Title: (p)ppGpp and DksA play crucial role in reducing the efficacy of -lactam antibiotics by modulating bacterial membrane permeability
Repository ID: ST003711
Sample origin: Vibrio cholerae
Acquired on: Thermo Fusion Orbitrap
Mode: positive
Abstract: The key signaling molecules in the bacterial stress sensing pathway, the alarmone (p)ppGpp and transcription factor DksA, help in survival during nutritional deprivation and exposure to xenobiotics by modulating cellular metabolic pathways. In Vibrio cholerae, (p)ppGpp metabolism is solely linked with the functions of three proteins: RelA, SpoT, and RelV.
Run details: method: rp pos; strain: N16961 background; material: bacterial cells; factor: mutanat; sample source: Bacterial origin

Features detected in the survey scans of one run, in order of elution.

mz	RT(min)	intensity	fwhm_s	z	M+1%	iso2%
715.4802	11.71	5.1e4	7	-	-	-
716.0016	11.71	4.8e4	11	1	53	-
376.3417	11.71	4.6e4	11	-	-	-
723.5109	11.71	4.5e4	11	-	-	-
341.2685	11.71	4.3e4	7	-	-	-
517.3926	11.71	4.2e4	7	-	-	-
435.2051	11.71	3.7e4	9	-	-	-
458.2329	11.71	3.1e4	9	-	-	-
257.2476	11.71	2.2e4	7	-	-	-
337.2928	11.71	1.9e4	7	-	-	-
662.4762	11.71	1.6e4	27	1	64	-
382.3319	11.71	1.3e4	11	-	-	-
749.5336	11.74	4.6e4	28	1	50	-
419.2296	11.74	4.4e4	9	-	-	-
441.2004	11.74	4.3e4	9	-	-	-
735.4842	11.74	4.1e4	7	-	-	-
430.2014	11.74	3.2e4	9	-	-	-
352.8597	11.74	2.8e4	5	-	-	-
493.2507	11.74	2.5e4	9	-	-	-
762.5048	11.74	2.4e4	9	-	-	-
443.1986	11.74	2.4e4	9	-	-	-
287.2369	11.74	2.3e4	14	-	-	-
751.4571	11.74	2.3e4	7	-	-	-
421.3286	11.74	1.6e4	14	-	-	-
411.2249	11.77	3.9e4	5	-	-	-
421.2536	11.77	3.1e4	11	-	-	-
534.8882	11.77	2.9e4	12	2	80	-
900.6346	11.77	2.5e4	9	2	90	-
628.4995	11.77	2.5e4	9	-	-	-
429.2402	11.77	1.7e4	7	-	-	-
677.4811	11.77	1.3e4	9	-	-	-
584.4734	11.80	3.8e4	9	-	-	-
270.2793	11.80	3.8e4	16	-	-	-
391.3419	11.80	2.5e4	9	-	-	-
589.4288	11.80	2.3e4	11	-	-	-
556.5299	11.80	2.2e4	16	-	-	-
633.4550	11.80	1.8e4	12	-	-	-
392.7620	11.80	1.3e4	11	-	-	-
233.1148	11.80	1.1e4	34	-	-	-
540.4471	11.83	4.4e4	11	1	29	-
